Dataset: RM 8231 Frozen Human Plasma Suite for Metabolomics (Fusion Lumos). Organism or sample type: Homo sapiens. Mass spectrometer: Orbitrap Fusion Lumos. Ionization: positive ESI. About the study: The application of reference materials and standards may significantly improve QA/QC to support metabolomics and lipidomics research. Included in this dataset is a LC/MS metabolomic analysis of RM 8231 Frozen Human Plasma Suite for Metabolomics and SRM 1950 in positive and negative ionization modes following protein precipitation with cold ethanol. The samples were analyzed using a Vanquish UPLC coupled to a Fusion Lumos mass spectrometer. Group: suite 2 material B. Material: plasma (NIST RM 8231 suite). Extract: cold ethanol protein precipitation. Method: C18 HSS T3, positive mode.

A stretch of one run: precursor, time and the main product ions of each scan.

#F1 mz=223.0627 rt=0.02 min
Ion m/z: 209.0105; 73.0461; 91.0566; 207.0320; 192.9633; 223.0623; 84.9589; 81.0691; 56.9643; 191.0000; 67.0536; 95.0851; 208.9575; 55.0538; 79.0538; 69.0696; 208.9880; 169.0336; 93.0691; 178.9476; 57.0696; 166.9452
I(rel): 100; 22; 21; 14; 11; 11; 8; 7; 5; 5; 5; 4; 4; 4; 4; 4; 4; 4; 3; 3; 3; 3

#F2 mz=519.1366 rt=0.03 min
Ion m/z: 299.0603; 167.0543; 91.0565; 344.9751; 73.0461; 149.0437; 281.0502; 359.0268; 239.0933; 415.0354; 283.0289; 225.0418; 223.0624; 326.9685; 221.0818; 280.2643; 348.9831; 276.8740; 339.0697; 184.1105
I(rel): 100; 44; 25; 24; 22; 21; 12; 10; 10; 10; 8; 6; 4; 2; 2; 2; 2; 2; 2; 2

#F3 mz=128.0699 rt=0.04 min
Ion m/z: 82.0644; 70.0645; 100.0748; 128.0700; 55.0538; 57.0442; 67.0411; 110.0592; 80.0487; 54.0334; 53.0381; 55.0175; 65.0379; 83.0723; 56.0490; 102.0455; 86.0593; 68.0488; 58.0647; 71.0486; 69.0331; 84.0802
I(rel): 100; 90; 64; 46; 38; 13; 11; 10; 9; 8; 6; 5; 5; 5; 5; 4; 4; 4; 4; 4; 4; 4

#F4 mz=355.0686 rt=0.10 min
Ion m/z: 91.0566; 73.0461; 286.0086; 285.0083; 92.0561; 269.9778; 74.0457; 74.0497; 72.0802; 268.9786; 107.9661; 61.0099; 267.9987; 285.9719; 75.0256; 333.3191
I(rel): 100; 71; 69; 24; 16; 14; 14; 8; 6; 6; 5; 4; 3; 3; 3; 3

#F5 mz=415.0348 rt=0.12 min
Ion m/z: 344.9748; 91.0564; 73.0460; 313.2032; 415.0348; 331.2141; 326.9668; 295.1942; 75.0257; 399.0059; 107.9653; 93.0357; 344.9260; 167.0553; 216.2130; 55.9261
I(rel): 100; 95; 71; 27; 23; 15; 8; 6; 3; 3; 3; 2; 2; 2; 2; 2

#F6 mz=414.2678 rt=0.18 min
Ion m/z: 344.9749; 91.0564; 73.0460; 414.2703; 107.9659; 326.9649; 358.1765; 84.9589; 109.0661; 166.2007
I(rel): 100; 89; 65; 14; 7; 7; 3; 3; 3; 3

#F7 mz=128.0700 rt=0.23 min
Ion m/z: 82.0644; 70.0645; 100.0749; 128.0701; 55.0538; 57.0443; 67.0411; 110.0593; 80.0488; 53.0381; 54.0334; 102.0457; 68.0490; 86.0594; 55.0175; 65.0381; 83.0724; 110.0311; 84.0803; 58.0648; 56.0491; 56.9644
I(rel): 100; 89; 64; 38; 33; 12; 11; 9; 7; 7; 6; 4; 4; 4; 4; 4; 4; 4; 4; 3; 3; 3

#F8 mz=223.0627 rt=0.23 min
Ion m/z: 210.0108; 166.9449; 180.9604; 84.9589; 208.9557; 73.0462; 56.9646; 208.0325; 209.0110; 194.9402; 198.9702; 164.9651; 91.0569; 212.9511; 187.1923; 195.9118; 55.9340; 87.0313; 173.9348
I(rel): 100; 41; 26; 24; 23; 20; 18; 16; 16; 16; 15; 13; 13; 11; 10; 10; 10; 10; 9

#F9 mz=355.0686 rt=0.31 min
Ion m/z: 91.0566; 286.0090; 73.0462; 285.0083; 92.0562; 269.9779; 74.0458; 72.0801; 74.0498; 268.9778; 107.9661; 311.2946; 57.0695; 71.0851; 267.9979; 62.9893; 304.0219; 61.0100; 71.0522; 75.9042; 133.8922; 129.8259
I(rel): 100; 70; 68; 24; 15; 13; 10; 8; 6; 5; 5; 4; 4; 3; 3; 3; 3; 3; 3; 3; 3; 2

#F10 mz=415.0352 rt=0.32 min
Ion m/z: 344.9749; 91.0565; 73.0461; 313.2037; 415.0354; 331.2139; 295.1933; 326.9647; 344.9253; 61.0100; 345.0234; 107.9659; 399.0094; 75.0251; 139.9525; 203.9390; 69.8814
I(rel): 100; 94; 66; 24; 22; 14; 7; 4; 3; 3; 2; 2; 2; 2; 2; 2; 2

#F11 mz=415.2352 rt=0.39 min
Ion m/z: 91.0565; 344.9750; 73.0461; 313.2036; 345.9753; 331.2139; 295.1933; 326.9660; 61.0099; 345.0250; 107.9657; 409.7261; 92.0556; 149.0432; 366.0833; 394.7345; 95.0322; 75.0254; 56.9644
I(rel): 100; 98; 79; 26; 11; 11; 7; 7; 4; 3; 2; 2; 2; 2; 2; 2; 2; 2; 2

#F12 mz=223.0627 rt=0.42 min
Ion m/z: 209.0103; 73.0461; 91.0566; 207.0319; 223.0623; 192.9630; 84.9588; 191.0004; 56.9643; 208.9879; 93.0692; 55.0540; 83.0483; 95.0847; 178.9471; 81.0692; 169.0337; 67.0536; 208.9604; 69.0692; 166.9436; 107.0841
I(rel): 100; 20; 17; 15; 8; 8; 7; 6; 4; 4; 4; 3; 3; 3; 3; 3; 3; 3; 3; 2; 2; 2

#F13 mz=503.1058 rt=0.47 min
Ion m/z: 299.0602; 167.0546; 91.0568; 344.9743; 149.0441; 73.0464; 239.0938; 415.0339; 281.0495; 359.0269; 283.0295; 326.9660; 107.9663; 221.0830; 225.0428; 349.1296; 269.9057; 100.9235; 180.2154
I(rel): 100; 68; 32; 31; 31; 30; 18; 14; 11; 10; 7; 3; 3; 3; 3; 2; 1; 1; 1

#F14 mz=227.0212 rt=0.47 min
Ion m/z: 227.0202; 210.9901; 69.0691; 84.9589; 55.0537; 166.9451; 95.0845; 184.9550; 194.9405; 57.0694; 209.0109; 56.9644; 212.9502; 208.9566; 211.0097; 198.9717; 157.1006; 180.9596; 83.0851; 81.0686; 55.0175; 79.0535
I(rel): 100; 32; 31; 29; 28; 28; 26; 23; 22; 19; 17; 17; 17; 15; 15; 14; 13; 13; 13; 13; 12; 12

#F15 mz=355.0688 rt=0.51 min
Ion m/z: 91.0567; 73.0462; 286.0086; 285.0086; 92.0563; 269.9780; 74.0457; 74.0498; 72.0802; 268.9767; 311.2921; 81.0695; 57.0695; 70.0234; 140.8257; 147.8666; 75.0256; 90.0910
I(rel): 100; 74; 67; 24; 17; 12; 11; 8; 7; 4; 4; 4; 3; 3; 3; 3; 3; 3

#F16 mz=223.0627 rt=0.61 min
Ion m/z: 209.0104; 73.0464; 91.0567; 207.0323; 223.0628; 192.9631; 84.9592; 191.0010; 56.9645; 67.0539; 81.0692; 93.0694; 95.0849; 79.0537; 169.0340; 167.0839; 97.0642; 180.9605; 69.0695; 95.0487; 192.9810; 178.9488
I(rel): 100; 21; 20; 16; 12; 11; 8; 7; 5; 5; 5; 5; 4; 4; 4; 4; 3; 3; 3; 3; 3; 3

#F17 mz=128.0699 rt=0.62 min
Ion m/z: 82.0644; 70.0645; 100.0749; 128.0700; 55.0538; 57.0443; 110.0591; 67.0411; 53.0381; 54.0334; 80.0488; 86.0592; 56.0491; 84.0799; 68.0488; 58.0647; 102.0455; 65.0380; 83.0723; 55.0176; 54.0415; 56.9643
I(rel): 100; 87; 68; 46; 40; 13; 11; 10; 8; 7; 7; 5; 5; 5; 5; 5; 4; 4; 4; 3; 3; 3

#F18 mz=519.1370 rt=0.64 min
Ion m/z: 299.0603; 167.0542; 344.9752; 149.0436; 73.0460; 91.0565; 281.0502; 415.0345; 283.0294; 359.0274; 239.0936; 225.0414; 223.0627; 321.9085; 326.9633; 299.0914; 387.9515; 226.0860
I(rel): 100; 41; 22; 22; 20; 20; 11; 11; 10; 10; 8; 6; 4; 2; 2; 2; 2; 2

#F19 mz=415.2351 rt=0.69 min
Ion m/z: 91.0564; 344.9748; 73.0460; 313.2035; 345.9754; 331.2140; 326.9656; 295.1934; 61.0098; 167.0547; 75.0258; 369.2267; 84.9592; 93.0357; 399.0054; 107.9656; 293.3473; 57.0730
I(rel): 100; 90; 69; 23; 16; 10; 7; 6; 4; 3; 2; 2; 2; 2; 2; 2; 2; 1

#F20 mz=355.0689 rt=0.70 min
Ion m/z: 91.0566; 286.0088; 73.0461; 285.0082; 92.0562; 74.0457; 269.9761; 72.0800; 74.0496; 268.9795; 107.9660; 57.0696; 311.2925; 61.0102; 304.0223; 306.1168
I(rel): 100; 68; 67; 23; 15; 11; 10; 10; 5; 5; 4; 4; 3; 3; 3; 3

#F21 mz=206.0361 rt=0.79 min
Ion m/z: 182.0248; 164.0142; 137.0398; 119.0291; 179.0614; 161.0512; 140.0033; 121.9924; 118.0453; 146.0034; 162.0349; 136.0559; 89.0355; 121.0083
I(rel): 100; 87; 47; 32; 23; 19; 17; 15; 12; 10; 7; 7; 6; 5

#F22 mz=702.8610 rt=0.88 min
Ion m/z: 226.9508; 158.9635; 90.9762; 362.9253; 294.9383; 430.9121
I(rel): 100; 47; 44; 10; 4; 2

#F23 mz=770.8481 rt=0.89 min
Ion m/z: 226.9507; 158.9635; 90.9762; 362.9251; 294.9381; 430.9120
I(rel): 100; 44; 41; 15; 4; 4

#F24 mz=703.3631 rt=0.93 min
Ion m/z: 226.9507; 158.9635; 90.9762; 362.9253; 227.9542; 294.9382; 430.9121; 159.9668
I(rel): 100; 45; 42; 9; 4; 3; 1; 1

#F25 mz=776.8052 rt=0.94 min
Ion m/z: 90.9759; 80.9472; 216.9217; 82.9442; 226.9503; 158.9631; 218.9184; 96.9210; 191.0758; 232.8959; 208.8896; 206.8927; 266.8483; 135.0019; 258.8167; 256.8200; 200.8583; 268.8460; 210.8870; 242.9243; 260.8141; 98.9183
I(rel): 100; 93; 89; 55; 48; 42; 40; 40; 34; 31; 29; 25; 22; 20; 18; 16; 14; 14; 13; 12; 11; 9

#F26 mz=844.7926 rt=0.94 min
Ion m/z: 80.9472; 96.9210; 90.9760; 216.9215; 82.9442; 218.9186; 208.8897; 158.9631; 206.8929; 256.8196; 266.8485; 198.8610; 222.8669; 258.8165; 268.8453; 200.8582; 254.8219; 191.0755; 98.9181; 226.9501; 232.8949; 272.7930
I(rel): 100; 66; 62; 61; 56; 42; 32; 25; 25; 22; 19; 17; 16; 16; 15; 15; 15; 15; 14; 14; 12; 12

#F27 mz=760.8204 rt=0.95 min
Ion m/z: 80.9473; 206.8927; 256.8194; 254.8222; 216.9215; 196.8640; 264.8510; 198.8610; 82.9443; 90.9760; 208.8897; 266.8481; 382.7645; 380.7677; 138.9058; 372.7356; 96.9210; 440.7229; 390.7963; 392.7943; 218.9187; 314.7775
I(rel): 100; 50; 47; 45; 44; 35; 28; 23; 20; 19; 18; 18; 17; 11; 11; 11; 10; 8; 8; 7; 7; 7

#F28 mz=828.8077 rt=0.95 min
Ion m/z: 80.9472; 96.9210; 216.9216; 256.8198; 206.8928; 254.8228; 98.9182; 196.8639; 82.9442; 198.8612; 272.7933; 264.8515; 208.8899; 266.8479; 382.7654; 90.9758; 120.0024; 274.7910; 112.8949; 224.8636; 258.8159; 380.7660
I(rel): 100; 58; 38; 36; 35; 32; 29; 28; 23; 20; 17; 17; 15; 15; 12; 12; 12; 10; 9; 9; 9; 8

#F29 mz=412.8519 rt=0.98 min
Ion m/z: 301.1396; 112.8948; 189.0146; 80.9472; 171.0038; 98.9184; 96.9207; 82.9444; 52.9866; 111.9934
I(rel): 100; 34; 31; 21; 15; 14; 9; 9; 5; 5

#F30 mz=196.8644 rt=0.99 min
Ion m/z: 80.9472; 179.0896; 137.0677; 138.0517; 180.0735; 162.0630; 82.0368; 163.0469; 65.0104; 135.0519
I(rel): 100; 21; 19; 18; 9; 7; 2; 1; 1; 1

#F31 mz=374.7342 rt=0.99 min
Ion m/z: 191.0395; 80.9471; 82.9441; 191.0757; 219.0820; 140.9027; 198.8613; 173.0290; 201.0426; 138.9055; 112.8949; 200.0401; 196.8644; 200.8579; 182.9996
I(rel): 100; 32; 16; 6; 5; 4; 4; 3; 3; 3; 3; 3; 2; 1; 1

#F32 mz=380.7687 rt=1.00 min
Ion m/z: 191.0395; 213.0214; 231.0319; 80.9474; 195.9949; 207.0134; 173.0290; 159.9951; 214.0054; 196.8641; 134.0181; 120.0026; 363.0613; 171.9952; 62.9816; 138.9058; 205.0914
I(rel): 100; 28; 18; 14; 11; 9; 6; 3; 2; 2; 2; 2; 2; 2; 1; 1; 1

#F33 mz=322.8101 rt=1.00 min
Ion m/z: 80.9472; 207.0132; 98.0956; 191.0393; 205.0913; 62.9815; 177.0240; 84.0800; 96.9209; 212.1270; 90.9764; 169.9837; 147.1569; 66.8867
I(rel): 100; 59; 22; 21; 8; 4; 4; 4; 4; 4; 3; 3; 3; 2

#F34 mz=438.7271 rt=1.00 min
Ion m/z: 191.0395; 381.0718; 213.0214; 207.0133; 80.9473; 231.0319; 173.0289; 134.0181; 270.9787; 200.0404; 195.9949; 363.0631; 196.8645; 191.0714; 150.0131; 82.9442; 201.0440; 120.0025; 164.0287; 212.9987; 254.8217; 205.0923
I(rel): 100; 33; 20; 18; 12; 11; 5; 3; 3; 2; 2; 2; 2; 2; 2; 1; 1; 1; 1; 1; 1; 1

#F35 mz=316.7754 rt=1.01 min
Ion m/z: 191.0393; 169.9848; 80.9472; 82.9442; 173.0289; 197.0886; 164.0291; 175.0656; 62.9814; 170.9872; 213.0216; 169.0558; 201.0403; 120.8445; 171.2167; 128.0713; 151.0475; 152.0300; 87.0931
I(rel): 100; 42; 14; 9; 7; 5; 4; 4; 2; 2; 2; 1; 1; 1; 1; 1; 1; 1; 1

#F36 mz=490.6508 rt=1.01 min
Ion m/z: 191.0395; 207.0134; 221.0176; 280.0912; 104.1065; 359.0889; 175.0659; 80.9474; 173.0297; 343.1162; 86.0959; 375.0609; 82.9446; 169.9850; 164.0278; 322.0635; 417.0504; 91.0568; 219.0813; 198.8629; 264.1214; 309.1286
I(rel): 100; 49; 17; 16; 10; 9; 8; 6; 3; 3; 3; 3; 3; 2; 2; 2; 2; 2; 2; 2; 2; 2

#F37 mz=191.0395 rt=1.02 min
Ion m/z: 191.0395; 173.0290; 62.9814; 71.9817; 84.0803; 120.0025
I(rel): 100; 29; 21; 1; 1; 1

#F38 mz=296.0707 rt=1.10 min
Ion m/z: 176.0287; 134.0180; 132.0388; 62.9812; 143.0306; 146.0176; 116.9917; 117.9994
I(rel): 100; 18; 16; 16; 4; 2; 2; 1

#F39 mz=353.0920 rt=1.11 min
Ion m/z: 233.0496; 191.0394; 158.0180; 116.9916; 62.9814; 215.0391; 175.0207; 171.0496; 104.0077; 173.0288; 189.0600; 108.0414; 118.0233; 353.0902; 87.9765; 203.0392; 176.0285; 171.9969; 263.0604; 149.0676
I(rel): 100; 13; 12; 11; 11; 9; 7; 6; 5; 4; 3; 3; 2; 2; 1; 1; 1; 1; 1; 1

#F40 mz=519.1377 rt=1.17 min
Ion m/z: 299.0605; 167.0544; 91.0564; 149.0439; 344.9755; 73.0461; 160.0336; 342.0619; 281.0503; 239.0932; 359.0272; 358.0282; 200.0401; 415.0344; 225.0416; 283.0280; 345.0312; 343.0661; 138.0520; 223.0621; 165.0766; 214.7527
I(rel): 100; 37; 25; 23; 20; 19; 13; 13; 11; 10; 9; 8; 7; 6; 6; 6; 5; 5; 4; 4; 4; 3

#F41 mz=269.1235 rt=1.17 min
Ion m/z: 190.0379; 172.0274; 70.0648; 56.9646; 154.0169; 208.0484; 136.0064; 188.0223; 124.0064; 206.0327; 241.0850; 251.0693; 156.0325; 142.0170; 170.0119; 174.0429; 149.0115; 80.9474; 259.0951; 138.0224; 84.9593; 200.0221
I(rel): 100; 86; 75; 74; 58; 47; 23; 19; 14; 11; 10; 9; 7; 5; 5; 4; 4; 4; 3; 2; 2; 2

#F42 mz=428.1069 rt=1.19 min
Ion m/z: 160.0334; 428.1039; 80.9471; 195.0230; 214.0038; 68.9324; 130.0498; 58.9803
I(rel): 100; 24; 13; 10; 6; 5; 5; 5

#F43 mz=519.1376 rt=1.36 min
Ion m/z: 299.0604; 167.0544; 73.0461; 91.0564; 149.0438; 344.9751; 281.0500; 359.0277; 239.0938; 415.0354; 225.0415; 283.0303; 132.9861; 223.0609; 399.2596; 201.9803; 254.8649; 265.2200; 68.9260
I(rel): 100; 43; 22; 21; 20; 20; 11; 11; 8; 7; 7; 6; 5; 3; 3; 3; 2; 2; 2

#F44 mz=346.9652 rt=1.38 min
Ion m/z: 132.9863; 185.0407; 70.9856
I(rel): 100; 8; 4

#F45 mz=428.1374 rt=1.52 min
Ion m/z: 428.1371; 347.0788; 329.0685; 260.0105; 214.0052; 241.9998; 370.0582; 365.0860; 248.0115; 232.0161; 276.0058; 229.9991; 403.0946; 318.0529; 284.0460; 257.9952; 388.0683; 246.9785; 72.0801; 162.0500; 302.0576; 266.0211
I(rel): 100; 41; 26; 14; 12; 11; 9; 9; 8; 8; 7; 7; 7; 6; 6; 5; 5; 5; 5; 4; 4; 4

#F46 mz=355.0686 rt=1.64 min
Ion m/z: 91.0566; 286.0092; 73.0462; 285.0083; 92.0563; 269.9779; 72.0801; 74.0457; 74.0499; 221.0114; 268.9774; 311.2951; 280.0853; 128.0886; 88.9310; 304.0181; 110.1427; 278.9827; 57.0695; 203.0020
I(rel): 100; 71; 67; 23; 14; 10; 9; 9; 6; 6; 5; 4; 4; 4; 4; 3; 3; 3; 3; 3

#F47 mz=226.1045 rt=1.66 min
Ion m/z: 210.0102; 134.0955; 57.0696; 56.9644; 137.8932; 77.9407; 184.9419
I(rel): 100; 97; 54; 42; 38; 35; 32

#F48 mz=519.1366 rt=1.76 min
Ion m/z: 299.0602; 167.0541; 344.9747; 91.0565; 73.0460; 149.0437; 194.0208; 281.0503; 415.0367; 359.0278; 239.0932; 283.0288; 225.0413; 223.0628; 168.9504; 405.3688; 195.0241; 299.0287; 244.7452
I(rel): 100; 41; 22; 20; 19; 18; 16; 10; 9; 9; 8; 8; 6; 5; 3; 2; 2; 2; 2

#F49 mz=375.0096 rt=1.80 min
Ion m/z: 243.0024; 261.0130; 350.0139; 224.9921; 332.0034; 181.9864; 199.9969; 307.0085; 217.0233; 325.0188; 375.0092; 199.0129; 368.0245; 156.0072; 206.9826; 218.0074; 169.0348; 56.9645; 128.9964; 235.0335; 322.0192; 163.9760
I(rel): 100; 76; 29; 25; 13; 11; 11; 8; 8; 7; 7; 6; 6; 6; 6; 5; 4; 3; 3; 3; 3; 2

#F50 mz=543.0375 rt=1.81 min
Ion m/z: 375.0096; 393.0197; 350.0142; 243.0025; 261.0132; 332.0041; 224.9926; 169.0348; 307.0080; 368.0247; 325.0190; 375.9947; 323.0026; 206.9845; 322.0193; 217.0245; 288.9986; 199.0133; 391.9811; 393.0786; 199.9971; 306.0264
I(rel): 100; 94; 92; 74; 48; 44; 22; 19; 17; 16; 10; 8; 6; 6; 5; 5; 5; 5; 4; 4; 3; 3

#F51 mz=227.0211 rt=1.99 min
Ion m/z: 227.0201; 56.9643; 55.0537; 84.0801; 69.0693; 201.0590; 84.9592; 93.0691; 210.9901; 90.9757; 81.0693; 211.1432; 175.0798; 57.0694; 143.0846
I(rel): 100; 54; 52; 29; 22; 21; 21; 19; 19; 19; 17; 17; 16; 15; 14

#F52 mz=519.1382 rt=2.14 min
Ion m/z: 299.0602; 167.0541; 91.0565; 344.9753; 149.0438; 73.0461; 281.0509; 239.0938; 359.0259; 415.0340; 225.0419; 283.0286; 223.0619; 280.2633; 282.0837; 131.1368; 299.0300; 147.8989; 53.0613
I(rel): 100; 40; 21; 20; 19; 19; 11; 11; 10; 9; 7; 7; 4; 2; 2; 2; 2; 2; 2

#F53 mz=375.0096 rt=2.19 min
Ion m/z: 243.0028; 261.0134; 350.0145; 224.9925; 332.0046; 307.0095; 199.9974; 375.0109; 181.9861; 368.0270; 199.0124; 217.0239; 325.0193; 91.0564; 242.9750; 287.0063; 206.9838; 156.0065; 357.0657; 73.0465; 169.0352; 83.9755
I(rel): 100; 80; 38; 19; 13; 9; 9; 9; 7; 6; 6; 6; 6; 6; 6; 5; 4; 4; 4; 3; 3; 3

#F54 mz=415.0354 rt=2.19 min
Ion m/z: 344.9748; 91.0565; 73.0460; 415.0348; 313.2036; 331.2140; 326.9671; 149.0437; 295.1947; 345.0230; 71.0545; 64.0438; 61.0649
I(rel): 100; 87; 67; 26; 14; 8; 6; 3; 3; 2; 2; 2; 2

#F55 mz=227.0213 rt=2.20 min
Ion m/z: 227.0214; 56.9643; 209.0115; 55.0538; 57.0694; 69.0692; 95.0849; 67.0536; 107.0849; 211.0080; 166.9443; 199.0289; 81.0689; 83.0847; 84.9592; 93.0691; 184.9560; 179.0980; 79.0531; 121.8476; 83.1031
I(rel): 100; 26; 24; 23; 21; 21; 18; 16; 16; 16; 15; 14; 13; 13; 12; 12; 12; 11; 11; 10; 10

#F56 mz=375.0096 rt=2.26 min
Ion m/z: 243.0027; 244.0049; 261.0132; 262.0156; 351.0161; 169.0346; 224.9919; 333.0067; 225.9950; 217.0235; 199.9970; 200.9987; 369.0285; 350.0137; 308.0127; 141.0400; 181.9869; 182.9884; 206.9809; 341.9641; 206.2191; 57.0245
I(rel): 100; 65; 64; 57; 39; 35; 24; 17; 14; 12; 10; 10; 10; 9; 7; 7; 7; 7; 6; 6; 6; 6

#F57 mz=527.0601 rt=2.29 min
Ion m/z: 377.0426; 334.0369; 359.0322; 352.0480; 245.0354; 169.0346; 252.0208; 316.0272; 227.0250; 292.9507; 310.9604; 378.0322; 483.2944; 66.0374
I(rel): 100; 43; 37; 16; 14; 12; 10; 10; 6; 5; 4; 4; 3; 3

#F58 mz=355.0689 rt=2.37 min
Ion m/z: 91.0566; 73.0462; 286.0092; 285.0085; 169.0348; 72.0802; 74.0458; 269.9776; 92.0560; 74.0500; 268.9758; 256.3175; 57.0695; 51.9111; 333.3001; 96.8648
I(rel): 100; 67; 55; 22; 16; 13; 13; 10; 9; 9; 7; 5; 4; 4; 4; 4

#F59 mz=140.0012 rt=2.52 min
Ion m/z: 56.9643; 140.0011; 94.0644; 122.0592; 67.0537; 80.0487; 112.0747; 70.0644; 121.9907; 68.0488; 112.0383; 96.0436; 138.0534; 95.0483; 98.0595; 55.9341; 84.0437; 53.0382; 55.0174; 69.0329
I(rel): 100; 19; 18; 3; 3; 3; 2; 2; 2; 2; 2; 2; 2; 2; 1; 1; 1; 1; 1; 1

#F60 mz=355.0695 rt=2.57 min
Ion m/z: 91.0566; 73.0462; 286.0090; 285.0080; 92.0560; 269.9772; 72.0802; 74.0457; 74.0497; 194.0476; 249.0163; 304.0238; 268.9773; 65.9616; 193.0024; 248.9868; 190.9899; 72.9358; 51.0124
I(rel): 100; 78; 66; 25; 15; 12; 11; 10; 6; 6; 5; 5; 5; 4; 4; 4; 4; 4; 3
